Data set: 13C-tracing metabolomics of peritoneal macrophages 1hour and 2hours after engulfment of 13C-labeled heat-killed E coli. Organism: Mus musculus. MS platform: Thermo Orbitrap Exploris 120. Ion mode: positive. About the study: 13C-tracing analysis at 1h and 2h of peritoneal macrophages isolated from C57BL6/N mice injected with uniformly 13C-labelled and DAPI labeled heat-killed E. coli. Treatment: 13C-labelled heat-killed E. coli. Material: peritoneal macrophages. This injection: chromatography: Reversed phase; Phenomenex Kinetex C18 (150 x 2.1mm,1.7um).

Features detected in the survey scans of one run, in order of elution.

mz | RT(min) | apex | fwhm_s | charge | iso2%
764.523 | 2.15 | 4.6e4 | 14 | - | -
385.333 | 2.15 | 4.4e4 | 3 | - | -
772.542 | 2.15 | 3.5e5 | 2 | 1 | -
728.559 | 2.15 | 1.8e5 | 35 | - | -
250.119 | 2.15 | 1.3e5 | 1 | - | -
777.497 | 2.15 | 8.5e4 | 2 | - | -
395.288 | 2.15 | 7.3e4 | 2 | - | -
357.301 | 2.15 | 6.2e4 | 12 | - | -
183.138 | 2.15 | 5.3e4 | 3 | - | -
327.201 | 2.15 | 4.9e4 | 2 | - | -
728.517 | 2.16 | 5.3e5 | 2 | 1 | -
212.201 | 2.16 | 2.4e5 | 2 | - | -
397.765 | 2.16 | 1.5e5 | 2 | - | -
793.545 | 2.16 | 4.8e4 | 8 | - | -
425.356 | 2.16 | 4.3e4 | 2 | - | -
408.293 | 2.16 | 5.0e5 | 2 | 1 | -
502.293 | 2.16 | 4.8e5 | 2 | 1 | -
733.472 | 2.16 | 1.5e5 | 2 | 1 | -
344.790 | 2.16 | 4.9e4 | 11 | - | -
684.490 | 2.16 | 6.6e5 | 2 | 1 | 10
689.445 | 2.16 | 2.7e5 | 2 | 1 | -
110.522 | 2.16 | 1.3e5 | 2 | - | -
370.368 | 2.16 | 1.0e5 | 2 | - | -
747.574 | 2.16 | 9.2e4 | 22 | - | -
283.175 | 2.16 | 7.2e4 | 3 | - | -
524.275 | 2.16 | 6.5e4 | 5 | - | -
758.064 | 2.16 | 4.5e4 | 4 | - | -
640.463 | 2.17 | 7.8e5 | 2 | 1 | 11
428.373 | 2.17 | 5.6e5 | 3 | 1 | -
332.331 | 2.17 | 5.5e5 | 3 | 1 | -
645.419 | 2.17 | 3.2e5 | 2 | 1 | -
407.847 | 2.17 | 1.6e5 | 20 | - | -
478.322 | 2.17 | 1.4e5 | 2 | - | -
286.310 | 2.17 | 1.1e5 | 5 | - | -
478.293 | 2.17 | 8.8e4 | 2 | - | -
119.086 | 2.17 | 6.9e4 | 9 | - | -
787.669 | 2.17 | 5.6e4 | 23 | - | -
596.437 | 2.17 | 8.4e5 | 2 | 1 | 6
601.393 | 2.17 | 3.3e5 | 2 | 1 | -
637.469 | 2.17 | 3.2e5 | 4 | 2 | -
191.143 | 2.17 | 9.9e4 | 2 | - | -
235.133 | 2.17 | 7.8e4 | 2 | - | -
771.575 | 2.17 | 6.9e4 | 23 | - | -
452.374 | 2.17 | 5.5e4 | 2 | - | -
552.411 | 2.18 | 8.5e5 | 2 | 1 | 5
557.366 | 2.18 | 3.2e5 | 2 | 1 | -
288.253 | 2.18 | 1.5e5 | 2 | - | -
239.149 | 2.18 | 6.2e4 | 4 | - | -
508.385 | 2.18 | 7.0e5 | 2 | 1 | -
183.080 | 2.18 | 2.1e5 | 2 | - | -
639.946 | 2.18 | 1.4e5 | 5 | 2 | -
789.619 | 2.18 | 5.5e4 | 4 | - | -
378.212 | 2.18 | 4.8e4 | 1 | - | -
200.201 | 2.18 | 4.7e4 | 13 | - | -
513.340 | 2.19 | 2.4e5 | 2 | 1 | -
469.314 | 2.19 | 1.9e5 | 2 | 1 | -
183.124 | 2.19 | 5.2e4 | 2 | - | -
329.230 | 2.19 | 4.1e4 | 1 | - | -
464.358 | 2.19 | 4.6e5 | 2 | 1 | -
420.332 | 2.19 | 2.6e5 | 2 | 1 | -
307.188 | 2.19 | 2.0e5 | 2 | - | -
376.306 | 2.19 | 1.1e5 | 2 | - | -
337.105 | 2.19 | 1.0e5 | 2 | - | -
302.233 | 2.19 | 9.2e4 | 2 | - | -
718.575 | 2.20 | 1.2e5 | 17 | 1 | -
414.358 | 2.20 | 1.1e5 | 2 | - | -
425.287 | 2.20 | 1.1e5 | 2 | - | -
381.261 | 2.20 | 5.8e4 | 2 | - | -
368.301 | 2.20 | 5.6e4 | 2 | - | -
382.333 | 2.20 | 5.4e4 | 18 | - | -
249.182 | 2.20 | 4.5e4 | 4 | - | -
837.620 | 2.20 | 2.1e5 | 24 | - | -
103.087 | 2.20 | 1.7e5 | 5 | - | -
771.610 | 2.20 | 1.2e5 | 29 | - | -
568.340 | 2.20 | 8.1e4 | 2 | - | -
130.098 | 2.20 | 7.0e4 | 7 | - | -
231.232 | 2.20 | 6.8e4 | 2 | - | -
657.325 | 2.20 | 6.5e4 | 3 | - | -
156.150 | 2.20 | 5.5e4 | 6 | - | -
708.544 | 2.20 | 5.2e4 | 16 | - | -
746.603 | 2.20 | 4.8e4 | 14 | - | -
800.080 | 2.20 | 4.7e4 | 5 | - | -
171.160 | 2.20 | 4.6e4 | 9 | - | -
156.077 | 2.20 | 4.1e4 | 5 | - | -
128.118 | 2.20 | 9.4e5 | 2 | - | -
97.076 | 2.20 | 7.1e5 | 4 | - | -
112.087 | 2.20 | 4.9e5 | 2 | - | -
372.347 | 2.20 | 2.7e5 | 4 | 1 | -
140.118 | 2.20 | 2.1e5 | 3 | - | -
110.522 | 2.20 | 1.7e5 | 2 | - | -
736.577 | 2.20 | 1.6e5 | 31 | - | -
299.258 | 2.20 | 1.4e5 | 2 | - | -
281.248 | 2.20 | 1.3e5 | 3 | - | -
72.081 | 2.20 | 9.5e4 | 4 | - | -
129.102 | 2.20 | 5.7e4 | 4 | - | -
213.221 | 2.20 | 4.4e4 | 1 | - | -
763.599 | 2.20 | 3.9e4 | 2 | - | -
752.559 | 2.21 | 9.1e5 | 23 | - | -
787.605 | 2.21 | 6.4e5 | 42 | 1 | -
339.337 | 2.21 | 6.2e5 | 5 | 1 | -
